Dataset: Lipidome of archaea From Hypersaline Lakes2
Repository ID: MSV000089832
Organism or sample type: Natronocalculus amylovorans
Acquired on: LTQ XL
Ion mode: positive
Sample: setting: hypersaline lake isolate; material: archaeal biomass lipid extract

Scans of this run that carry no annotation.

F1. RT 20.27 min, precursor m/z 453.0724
98.985;21.64
111.125;13.53
125.136;10.16
126.895;6.51
141.176;5.00
155.005;15.42
168.895;4.59
172.932;79.54
355.044;100.00
356.108;18.18

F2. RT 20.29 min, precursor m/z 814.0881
453.126;5.77
473.245;6.35
475.094;11.37
537.126;21.41
539.072;31.59
540.198;12.37
795.206;42.68
796.330;32.06
797.241;100.00
811.291;5.79

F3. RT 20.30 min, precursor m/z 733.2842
172.982;5.53
339.085;33.84
340.271;6.32
355.082;10.64
357.148;90.58
358.217;16.33
435.225;13.12
453.016;100.00
454.084;22.25
635.138;8.01

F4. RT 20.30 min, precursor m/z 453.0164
98.903;24.19
111.082;19.30
113.113;8.03
140.989;8.84
152.915;7.29
155.060;18.07
167.052;8.90
172.890;100.00
355.028;79.25
356.070;20.57

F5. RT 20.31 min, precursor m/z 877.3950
210.888;23.34
357.052;31.69
373.105;66.65
427.153;25.20
527.246;34.64
723.255;100.00
724.224;36.16
803.284;53.37
804.359;30.05
859.360;16.65

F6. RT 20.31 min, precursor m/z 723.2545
168.899;4.30
210.853;6.22
355.002;3.61
356.829;4.12
373.015;100.00
374.162;19.06
425.491;5.22
427.323;5.06
442.956;20.56
444.195;2.63

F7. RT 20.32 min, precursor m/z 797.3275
343.287;3.59
345.249;4.65
355.075;4.90
401.153;5.76
453.030;100.00
454.114;17.00
591.078;4.36
699.372;14.34
700.427;5.24
741.276;4.22

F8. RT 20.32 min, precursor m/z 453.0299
97.050;8.91
99.038;20.62
111.071;11.38
113.074;6.85
125.030;8.96
154.870;11.85
172.891;79.39
354.991;100.00
356.087;15.05
435.164;5.84

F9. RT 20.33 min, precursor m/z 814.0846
453.117;7.51
473.189;5.82
475.179;10.97
537.154;19.97
538.264;7.46
539.136;39.84
540.179;7.92
795.187;53.76
796.513;53.66
797.268;100.00

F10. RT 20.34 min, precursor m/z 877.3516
210.931;27.83
357.122;27.91
373.027;69.43
427.123;28.17
527.065;47.78
723.155;100.00
724.223;43.33
803.163;64.21
804.372;36.16
859.181;19.81

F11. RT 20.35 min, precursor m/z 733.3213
172.963;4.04
339.040;31.40
340.191;5.44
355.081;10.78
357.068;87.89
358.151;17.59
435.162;10.46
453.046;100.00
454.077;22.41
635.159;5.15

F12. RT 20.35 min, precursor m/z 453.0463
98.985;23.11
111.106;9.52
113.146;8.44
127.031;5.77
153.059;5.35
154.924;11.53
172.914;100.00
355.109;99.46
356.119;15.56
435.154;7.40

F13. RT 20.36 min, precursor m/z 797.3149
172.971;4.51
343.293;4.20
345.195;4.97
355.062;3.90
401.248;5.14
453.050;100.00
454.129;19.09
699.535;10.72
700.398;6.90
741.226;4.48

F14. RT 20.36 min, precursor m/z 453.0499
97.102;5.39
98.922;23.32
111.110;9.67
125.057;7.14
127.153;5.42
141.100;5.94
155.068;12.43
172.962;73.97
355.002;100.00
356.122;15.98

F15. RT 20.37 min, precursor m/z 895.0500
384.004;7.07
509.365;7.14
743.784;10.64
858.982;17.20
875.313;16.31
876.301;19.63
877.299;100.00
878.139;19.86
879.052;7.89
893.241;71.04

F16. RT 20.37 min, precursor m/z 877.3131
210.856;26.59
357.122;24.29
373.040;56.64
427.213;24.38
527.131;50.93
597.145;20.18
723.189;100.00
724.275;41.65
803.224;64.70
804.415;28.30

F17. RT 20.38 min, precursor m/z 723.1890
169.160;3.01
196.949;3.29
225.242;4.14
252.998;2.13
351.841;1.56
373.077;100.00
374.160;16.32
425.240;3.47
427.151;1.54
443.129;16.64

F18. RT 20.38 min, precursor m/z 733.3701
172.967;4.71
339.134;33.03
340.305;4.45
355.008;12.13
357.121;87.94
358.121;16.42
435.177;9.33
453.058;100.00
454.071;19.34
635.160;6.46

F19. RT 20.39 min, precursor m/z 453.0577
97.130;9.25
98.984;24.02
111.151;15.95
113.017;9.15
125.099;8.57
127.052;7.48
154.969;17.74
172.946;100.00
355.053;90.58
356.149;18.79

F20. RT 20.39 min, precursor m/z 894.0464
509.318;42.54
537.237;41.19
593.060;61.27
849.434;39.61
858.270;49.41
874.421;69.79
875.320;64.34
876.281;62.07
891.416;49.71
892.314;100.00

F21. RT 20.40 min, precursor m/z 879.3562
210.943;25.44
356.976;34.35
373.089;67.24
427.122;26.20
527.125;40.21
723.183;100.00
724.208;53.91
803.233;58.98
804.229;34.11
859.221;20.62

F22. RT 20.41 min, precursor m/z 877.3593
210.998;21.37
357.158;28.91
373.044;51.71
427.223;22.40
527.139;38.53
597.135;20.83
723.240;100.00
724.309;34.57
803.300;62.16
804.301;26.90

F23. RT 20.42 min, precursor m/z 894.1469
592.839;26.07
619.788;14.05
665.369;19.81
697.682;13.09
862.234;13.16
874.353;29.00
875.299;18.18
876.538;16.75
877.358;22.51
892.331;100.00

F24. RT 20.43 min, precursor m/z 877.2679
210.986;16.96
339.095;12.87
357.082;22.35
373.034;46.78
427.201;19.30
527.198;35.06
579.107;9.48
597.216;11.53
723.141;100.00
803.347;47.17

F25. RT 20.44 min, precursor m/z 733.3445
309.111;6.21
339.006;32.47
340.184;7.10
355.082;10.02
357.020;94.14
358.212;15.71
435.116;10.50
453.019;100.00
454.041;22.23
635.175;5.22

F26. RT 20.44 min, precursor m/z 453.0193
98.867;17.22
111.095;15.09
125.160;8.12
127.064;6.91
155.014;10.42
172.910;100.00
182.842;10.75
355.028;85.55
356.146;16.54
435.260;5.49

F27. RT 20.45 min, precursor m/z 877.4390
210.933;24.71
357.110;35.82
373.017;60.06
427.180;25.17
527.171;49.22
723.222;100.00
724.341;35.94
803.326;51.76
804.386;28.05
859.283;17.99

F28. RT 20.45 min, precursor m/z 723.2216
155.064;5.22
211.056;3.03
339.139;5.34
357.345;4.63
358.224;2.78
373.032;100.00
374.133;15.17
409.359;3.86
427.048;3.33
443.169;16.70

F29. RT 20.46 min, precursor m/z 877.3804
211.003;22.25
338.892;15.83
357.055;30.10
373.087;51.17
427.218;18.66
527.186;47.19
597.148;16.99
723.103;100.00
803.234;57.71
859.333;27.88

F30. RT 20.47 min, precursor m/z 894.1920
621.391;25.94
666.033;25.37
741.560;100.00
821.564;25.77
858.799;33.09
866.191;33.78
875.474;76.54
876.970;39.00
892.407;59.28
894.194;60.27

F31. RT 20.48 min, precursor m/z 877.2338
210.880;17.09
372.986;46.04
427.313;31.57
509.177;12.37
527.134;67.72
579.225;15.28
597.253;11.32
723.244;100.00
803.264;71.78
859.268;27.73

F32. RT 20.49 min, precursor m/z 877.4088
210.922;26.32
357.102;32.13
372.981;76.22
427.193;28.44
527.127;59.33
723.187;100.00
724.252;40.23
803.294;65.48
804.273;31.20
859.284;22.51

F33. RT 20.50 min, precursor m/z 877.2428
210.953;24.83
339.202;19.68
357.109;24.10
373.054;49.76
427.153;27.20
527.228;100.00
579.268;16.15
597.177;21.67
723.300;81.15
803.304;71.78

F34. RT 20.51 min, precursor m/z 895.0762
523.199;8.53
525.221;5.14
741.557;45.43
742.529;26.44
743.445;15.32
819.336;5.59
839.701;7.87
859.296;5.47
877.319;100.00
893.186;12.45

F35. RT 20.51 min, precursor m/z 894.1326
741.538;100.00
742.445;10.75
803.399;8.71
821.397;5.30
859.324;7.29
865.460;6.54
874.987;8.10
877.381;27.91
878.356;6.57
892.103;16.96

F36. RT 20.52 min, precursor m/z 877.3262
210.931;26.49
356.981;33.23
372.985;70.21
427.173;26.61
526.991;55.27
723.210;100.00
724.304;42.48
803.234;56.59
804.361;24.01
859.275;26.93

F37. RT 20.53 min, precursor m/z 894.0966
522.993;4.90
741.477;100.00
742.556;14.54
803.238;7.09
858.607;4.83
874.354;13.26
875.119;10.27
876.270;8.53
877.427;31.64
878.631;4.94

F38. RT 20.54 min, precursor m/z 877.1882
210.925;20.09
357.198;27.61
373.054;75.20
374.092;16.17
427.160;26.12
527.159;100.00
579.117;22.05
723.121;87.84
803.292;37.57
859.206;15.75

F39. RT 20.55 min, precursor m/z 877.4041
211.020;15.52
357.057;14.95
373.063;62.84
405.302;22.60
427.068;17.13
527.089;100.00
528.202;18.82
579.199;16.80
723.199;64.40
803.352;35.30

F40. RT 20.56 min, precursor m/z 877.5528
210.942;28.47
357.135;27.39
373.026;71.63
427.169;22.49
527.059;77.20
723.228;100.00
724.348;38.43
803.193;62.70
804.227;31.45
859.398;22.31

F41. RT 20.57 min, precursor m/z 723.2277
168.975;4.75
197.111;5.53
210.942;4.49
224.991;2.62
355.097;4.10
373.023;100.00
374.041;28.83
409.118;5.53
427.383;2.86
443.027;11.98

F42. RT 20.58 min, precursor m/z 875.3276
373.004;26.95
387.212;6.77
403.453;8.26
404.442;5.80
405.340;19.21
453.007;9.97
527.106;100.00
528.268;17.54
597.125;7.36
801.290;20.46

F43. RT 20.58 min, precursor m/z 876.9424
210.869;24.68
357.119;23.38
373.026;70.70
427.152;30.81
527.143;86.13
528.182;26.12
579.123;17.42
597.236;17.47
723.245;100.00
803.269;73.44

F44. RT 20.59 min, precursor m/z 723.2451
194.797;2.51
211.027;3.64
224.866;3.82
254.007;2.34
351.027;3.64
357.159;4.67
373.041;100.00
374.176;14.87
442.957;10.45
705.406;7.12

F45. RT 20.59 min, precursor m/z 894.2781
457.170;7.06
523.253;5.24
741.411;100.00
742.498;30.91
803.355;5.69
821.477;5.02
822.446;4.04
875.593;4.57
876.364;6.66
877.384;16.41

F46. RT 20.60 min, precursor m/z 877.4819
211.077;28.15
357.037;31.96
373.024;74.32
527.062;100.00
528.184;27.83
723.209;99.41
724.332;42.16
803.281;54.88
804.273;27.15
859.188;27.49

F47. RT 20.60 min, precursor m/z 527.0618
154.974;22.18
172.864;100.00
246.972;24.13
354.994;19.36
373.199;29.32
435.150;25.73
453.075;63.87
454.263;27.66
509.163;8.02
510.000;8.86

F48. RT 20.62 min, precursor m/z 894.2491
457.224;5.76
523.136;8.39
739.341;3.53
741.465;100.00
742.532;24.00
803.368;5.28
821.529;4.37
875.176;4.03
876.362;7.54
877.440;11.43

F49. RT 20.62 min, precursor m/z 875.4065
210.840;10.36
373.069;32.08
403.171;26.00
405.287;19.64
453.076;14.48
527.159;100.00
528.116;23.44
597.260;9.36
701.397;13.39
801.243;10.88

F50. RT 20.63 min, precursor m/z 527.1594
154.970;24.82
172.965;100.00
246.882;9.92
355.106;21.94
372.936;18.51
435.133;15.37
453.092;45.87
454.220;6.40
491.175;3.76
509.130;7.92

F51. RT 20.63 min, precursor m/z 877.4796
210.869;28.69
357.117;20.95
373.017;74.22
405.192;21.81
427.074;19.86
527.081;100.00
528.159;31.03
723.257;63.87
724.222;34.67
803.331;44.51

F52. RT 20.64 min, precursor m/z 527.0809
154.950;22.13
173.061;100.00
337.220;5.58
355.142;18.54
373.067;23.65
374.313;6.43
435.100;21.69
436.256;30.64
453.099;42.16
509.325;7.37

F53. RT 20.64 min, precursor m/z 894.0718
457.277;7.02
523.140;6.40
739.500;7.29
741.376;100.00
742.223;1.62
803.406;5.56
821.356;4.85
875.331;6.94
876.272;3.04
877.447;12.10

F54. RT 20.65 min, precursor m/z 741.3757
739.507;100.00

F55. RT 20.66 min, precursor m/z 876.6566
210.875;16.70
356.918;14.40
373.050;57.67
405.228;26.17
427.303;17.18
527.139;100.00
528.136;29.96
579.150;15.12
723.034;59.42
803.146;41.89

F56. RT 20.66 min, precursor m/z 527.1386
155.007;31.03
173.022;100.00
173.913;6.82
246.999;19.23
354.863;17.00
373.136;28.42
434.829;20.01
435.921;5.74
453.088;31.67
454.073;10.46

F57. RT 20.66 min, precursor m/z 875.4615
373.049;30.57
403.269;28.86
405.279;19.14
453.129;14.65
527.048;100.00
528.132;26.42
597.163;14.49
701.521;17.15
799.219;11.56
801.402;9.56

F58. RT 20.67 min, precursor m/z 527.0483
155.054;27.93
172.856;100.00
246.911;10.85
355.090;19.84
373.072;24.96
435.041;14.23
453.020;51.76
454.287;12.19
509.218;9.26
510.202;8.04

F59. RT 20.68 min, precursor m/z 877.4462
210.871;22.45
357.202;21.81
373.002;68.90
405.220;30.44
527.107;100.00
528.132;36.08
597.143;20.85
723.166;65.62
724.207;36.50
803.257;36.91

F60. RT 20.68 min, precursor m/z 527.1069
155.020;19.12
172.971;100.00
173.978;6.32
246.863;9.38
373.138;19.02
374.139;7.21
435.190;21.72
453.142;39.26
454.206;23.18
509.260;18.02

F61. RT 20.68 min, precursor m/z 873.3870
373.085;25.32
403.141;45.04
453.069;11.26
527.159;100.00
528.116;26.37
597.138;11.85
701.388;22.01
702.517;13.71
791.220;10.91
799.250;13.34

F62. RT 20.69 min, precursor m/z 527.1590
154.974;26.71
172.886;100.00
247.061;16.24
354.982;25.68
373.169;22.68
435.161;21.15
453.111;54.69
454.142;16.02
491.086;5.26
509.159;7.89

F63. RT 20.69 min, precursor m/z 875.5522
373.019;36.30
403.257;37.55
404.300;8.88
405.239;17.22
453.096;12.44
527.056;100.00
528.101;28.49
597.214;15.26
701.397;18.49
799.336;9.61

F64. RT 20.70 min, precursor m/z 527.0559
154.934;23.08
172.904;100.00
355.143;13.21
373.232;19.82
374.203;4.94
435.163;27.91
453.097;42.14
454.124;10.52
491.284;5.94
509.081;10.45

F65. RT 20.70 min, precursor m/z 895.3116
457.149;8.66
523.108;6.98
739.538;14.34
740.406;10.32
741.449;97.28
742.526;53.84
743.467;30.10
877.398;12.72
878.466;8.47
893.405;100.00

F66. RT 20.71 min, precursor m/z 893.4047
457.173;9.80
523.245;7.43
739.459;59.47
740.605;38.70
741.426;93.80
801.397;4.93
803.526;7.56
875.412;6.71
877.383;12.18
893.413;100.00

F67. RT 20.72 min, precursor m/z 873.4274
373.093;25.98
401.199;12.02
403.233;29.03
404.340;9.95
527.057;100.00
528.111;31.03
597.069;9.69
699.330;15.62
701.517;19.53
702.546;9.46

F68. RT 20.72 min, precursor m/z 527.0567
154.910;25.24
172.982;100.00
247.019;10.95
355.203;15.34
373.118;25.37
374.189;9.39
435.105;14.83
453.070;47.85
454.221;10.41
509.097;13.60

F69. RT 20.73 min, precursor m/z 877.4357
210.931;16.81
357.135;15.34
373.104;52.05
405.266;26.95
527.132;100.00
528.082;33.67
723.219;36.18
724.149;16.48
801.329;15.16
803.273;22.23

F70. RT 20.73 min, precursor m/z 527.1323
155.056;32.32
172.920;100.00
246.880;10.78
355.230;21.40
373.137;20.32
435.115;24.61
436.091;11.24
453.075;36.77
454.140;9.80
509.083;9.06

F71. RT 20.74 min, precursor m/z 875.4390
373.038;32.98
403.216;34.86
404.222;13.51
405.305;12.57
453.063;11.65
527.161;100.00
528.221;28.71
597.203;17.75
701.388;23.47
799.259;14.10

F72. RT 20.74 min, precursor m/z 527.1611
154.963;29.93
173.022;100.00
246.918;8.34
355.156;26.29
372.934;16.41
373.915;5.21
435.186;22.61
453.094;60.06
454.165;12.41
509.173;11.10

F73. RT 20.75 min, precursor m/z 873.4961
345.260;8.65
373.099;21.33
401.199;14.73
403.264;22.56
527.044;100.00
528.126;25.95
597.085;8.54
699.346;16.24
700.541;9.82
701.444;12.44

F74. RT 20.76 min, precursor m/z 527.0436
154.963;16.32
172.981;100.00
228.998;6.34
246.884;10.80
355.113;18.97
373.133;26.90
435.011;18.03
452.981;44.14
454.169;8.73
509.131;6.34

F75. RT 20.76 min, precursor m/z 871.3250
343.233;9.73
345.177;11.29
373.045;10.90
401.191;21.14
527.132;100.00
528.158;10.94
699.456;31.08
700.513;14.11
717.557;6.81
797.324;9.94

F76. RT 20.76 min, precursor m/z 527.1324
155.034;23.34
172.955;100.00
246.925;7.95
355.187;20.01
373.095;20.07
435.242;21.52
453.097;47.83
454.178;7.03
491.238;5.85
509.389;9.05

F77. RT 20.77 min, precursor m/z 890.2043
663.221;3.90
736.648;3.43
776.602;3.34
852.734;5.54
870.384;14.84
871.236;100.00
872.181;75.00
873.225;5.04
882.493;3.90
888.193;4.97

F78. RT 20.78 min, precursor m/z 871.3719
343.147;12.08
345.194;12.24
373.038;13.32
401.130;24.52
527.094;100.00
528.237;15.38
699.410;30.49
700.468;14.10
717.355;8.71
797.302;9.17

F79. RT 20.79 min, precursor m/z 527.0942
154.933;31.52
172.984;100.00
229.008;4.19
246.984;11.23
355.048;18.66
373.018;32.01
435.096;20.09
453.035;43.14
454.074;6.59
508.937;11.30

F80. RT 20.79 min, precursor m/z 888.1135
223.031;6.20
493.204;6.49
527.360;5.41
575.497;5.33
615.112;6.05
831.195;5.17
862.643;6.61
868.263;9.57
871.305;100.00
886.016;12.20

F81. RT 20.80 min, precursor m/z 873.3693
345.274;11.16
373.041;19.57
401.242;18.25
403.223;15.88
527.089;100.00
528.144;23.82
699.327;24.16
700.391;11.43
701.471;10.12
797.214;8.41

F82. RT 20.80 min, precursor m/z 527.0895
155.030;26.29
172.877;100.00
228.941;5.99
355.125;16.71
356.118;6.67
372.987;23.00
435.035;19.37
453.105;57.32
454.194;15.75
509.133;7.73

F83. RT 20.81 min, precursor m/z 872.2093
345.215;12.74
372.936;14.86
401.223;23.46
402.168;19.85
453.151;10.91
527.069;100.00
528.190;72.12
699.356;15.00
700.520;56.49
798.208;13.01

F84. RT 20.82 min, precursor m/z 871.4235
343.256;11.18
345.253;11.47
373.105;13.77
401.210;20.51
453.194;7.25
527.155;100.00
528.122;15.95
699.427;27.20
700.445;15.11
797.241;8.45

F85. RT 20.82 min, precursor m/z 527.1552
155.040;26.64
172.948;100.00
229.001;5.45
355.113;20.04
373.152;23.79
435.124;33.52
453.039;54.88
454.139;7.92
491.313;5.78
508.994;6.63

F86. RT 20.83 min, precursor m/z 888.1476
217.971;37.90
233.115;56.85
284.268;40.67
312.983;40.69
477.412;44.90
617.450;99.83
638.486;100.00
795.145;90.56
808.858;40.65
816.941;60.97

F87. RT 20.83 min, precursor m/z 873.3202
343.192;6.74
345.178;11.63
373.073;15.70
401.239;17.96
403.258;8.84
527.145;100.00
528.138;26.51
699.476;24.48
700.442;10.93
797.254;7.70

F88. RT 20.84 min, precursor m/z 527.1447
155.043;19.52
172.873;100.00
173.938;8.51
247.036;10.74
355.028;18.51
373.082;22.97
435.129;22.79
452.987;39.67
454.138;10.58
509.145;10.61

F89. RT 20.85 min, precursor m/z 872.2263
343.316;13.29
345.213;12.68
373.058;12.35
401.181;15.66
402.303;7.33
527.187;100.00
528.208;40.87
699.430;17.76
700.489;25.54
798.382;8.91

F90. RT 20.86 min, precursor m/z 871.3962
343.251;9.56
345.276;11.18
373.053;11.94
401.214;22.47
453.134;6.59
527.148;100.00
528.148;13.66
699.439;29.98
700.488;13.39
797.319;9.86

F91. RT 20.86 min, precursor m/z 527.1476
155.023;24.21
172.961;100.00
246.964;8.91
355.100;15.36
373.075;24.50
435.199;24.61
453.165;34.96
454.090;5.77
491.128;7.03
509.058;8.46

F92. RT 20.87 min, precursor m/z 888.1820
223.137;10.85
309.320;10.44
406.347;16.63
505.381;10.98
784.313;10.17
853.385;36.52
854.352;12.18
870.233;10.73
871.315;100.00
872.213;15.64

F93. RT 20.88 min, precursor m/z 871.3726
343.178;13.22
345.184;10.95
373.016;16.09
401.188;27.37
402.301;10.26
527.142;100.00
528.160;42.63
699.467;25.37
700.501;23.00
718.299;8.94

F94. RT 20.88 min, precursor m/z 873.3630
343.219;8.98
345.217;10.38
373.113;17.96
401.208;19.46
403.245;6.70
527.142;100.00
528.181;26.00
699.440;25.51
700.453;12.34
797.287;7.24

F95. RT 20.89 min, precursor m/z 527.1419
154.984;22.13
172.884;100.00
228.953;5.83
355.126;12.78
356.180;5.74
373.045;23.34
435.087;21.47
453.090;54.15
454.327;15.25
509.117;9.46

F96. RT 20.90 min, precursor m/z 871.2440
343.199;10.14
345.178;11.59
373.087;13.79
401.294;22.66
527.129;100.00
528.109;13.09
699.391;30.10
700.496;14.42
717.379;7.86
797.250;9.70

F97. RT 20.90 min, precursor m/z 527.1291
154.954;22.97
172.846;100.00
228.966;5.02
246.844;7.60
355.092;24.12
372.993;22.50
435.174;25.44
453.058;48.44
454.173;4.63
509.028;11.57

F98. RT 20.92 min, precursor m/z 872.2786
346.383;7.19
373.030;13.78
401.288;26.49
402.316;9.73
527.128;100.00
528.153;46.95
699.468;26.27
700.405;25.81
718.424;9.17
798.294;10.72

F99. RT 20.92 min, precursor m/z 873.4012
343.219;7.78
345.271;12.98
373.068;15.17
401.257;21.37
402.211;6.07
527.152;100.00
528.107;26.71
699.451;25.81
700.419;13.07
797.287;8.31

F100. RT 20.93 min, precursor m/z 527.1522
155.021;20.56
172.958;100.00
355.116;22.39
373.104;22.31
374.212;5.17
435.220;17.68
436.273;6.21
453.105;50.44
454.067;13.48
509.206;11.96

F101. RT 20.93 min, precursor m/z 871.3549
343.194;12.25
345.223;14.06
373.119;13.73
401.250;22.30
527.117;100.00
528.084;13.22
699.341;30.10
700.329;15.32
717.273;7.43
797.187;8.04

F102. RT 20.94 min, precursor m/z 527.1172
155.022;26.44
172.897;100.00
228.992;8.05
247.008;11.11
355.010;17.85
372.996;20.34
435.177;25.27
453.073;49.15
454.058;6.16
509.056;9.72

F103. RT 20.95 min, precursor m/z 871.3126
343.302;10.55
345.088;11.14
373.117;13.00
401.268;16.27
527.182;100.00
528.156;6.03
699.423;34.42
700.429;6.91
717.349;6.63
797.382;8.72

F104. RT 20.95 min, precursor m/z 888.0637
223.220;7.40
267.861;7.86
549.076;8.28
735.496;9.39
832.010;16.80
833.469;13.73
854.327;10.41
869.869;12.74
871.458;100.00
886.228;14.43

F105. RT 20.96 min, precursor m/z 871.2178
343.218;12.76
345.078;16.22
373.062;18.69
401.260;22.40
453.188;5.63
527.113;100.00
665.293;5.31
699.411;32.50
717.347;10.38
797.272;15.26

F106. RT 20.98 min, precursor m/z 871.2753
343.174;12.55
345.149;11.76
373.059;12.94
401.235;22.30
527.118;100.00
528.162;15.17
699.471;30.22
700.449;14.36
717.478;6.64
797.305;8.17

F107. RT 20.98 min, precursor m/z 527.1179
154.893;23.05
172.966;100.00
247.014;11.15
355.045;21.56
373.012;26.00
435.167;16.13
453.051;59.08
454.127;10.25
491.163;5.44
509.195;7.26

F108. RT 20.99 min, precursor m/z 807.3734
210.917;24.49
339.087;28.93
357.100;43.58
373.068;69.58
527.133;58.30
653.138;100.00
654.171;34.69
733.260;50.10
734.231;20.98
789.223;20.98

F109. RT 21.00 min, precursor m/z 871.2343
343.178;11.08
345.236;11.36
373.109;12.25
401.241;20.90
527.195;100.00
528.177;12.19
699.401;29.10
700.405;13.68
717.326;7.06
797.204;7.56

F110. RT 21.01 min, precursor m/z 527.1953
154.946;30.05
168.865;4.53
172.968;100.00
247.044;16.26
355.012;20.29
373.099;22.40
435.157;22.27
453.030;59.67
454.066;8.51
509.155;8.16

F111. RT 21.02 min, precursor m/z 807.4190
210.873;25.29
339.119;25.56
357.182;53.03
372.986;80.03
509.076;27.44
527.124;54.44
653.184;100.00
654.305;38.57
733.160;67.43
734.240;27.78

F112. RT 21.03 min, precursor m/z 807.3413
210.907;27.83
337.155;21.15
357.081;55.81
373.067;73.63
527.145;47.36
653.246;100.00
654.285;34.28
733.244;55.91
734.320;28.66
789.250;21.51

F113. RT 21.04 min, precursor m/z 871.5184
343.113;10.33
345.223;13.62
373.098;12.49
401.221;20.96
527.146;100.00
528.232;17.20
699.437;26.66
700.366;12.10
721.014;6.17
797.259;9.28

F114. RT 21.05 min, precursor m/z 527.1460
154.987;30.47
172.836;100.00
246.983;11.88
355.002;26.54
372.932;24.78
435.083;16.56
453.121;47.24
454.262;7.20
491.170;6.63
509.143;12.98

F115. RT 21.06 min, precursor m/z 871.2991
211.000;5.90
343.199;14.70
345.276;12.47
373.075;14.15
401.243;19.79
527.091;100.00
665.179;6.48
699.456;30.27
717.535;8.36
797.333;9.64

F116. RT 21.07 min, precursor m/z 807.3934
210.957;26.05
339.137;23.08
357.106;49.46
373.077;67.68
509.125;23.05
527.110;53.91
653.156;100.00
654.209;32.84
733.214;57.52
789.130;20.35

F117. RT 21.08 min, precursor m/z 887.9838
199.237;2.46
283.116;1.70
326.141;5.87
420.413;2.05
735.439;13.37
776.658;1.70
869.521;2.51
870.619;13.18
871.282;100.00
885.641;5.65

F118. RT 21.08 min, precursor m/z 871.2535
343.157;10.74
345.217;9.10
373.092;11.06
401.167;20.21
453.135;6.48
527.194;100.00
528.156;11.65
699.399;28.20
700.398;11.77
797.289;6.70
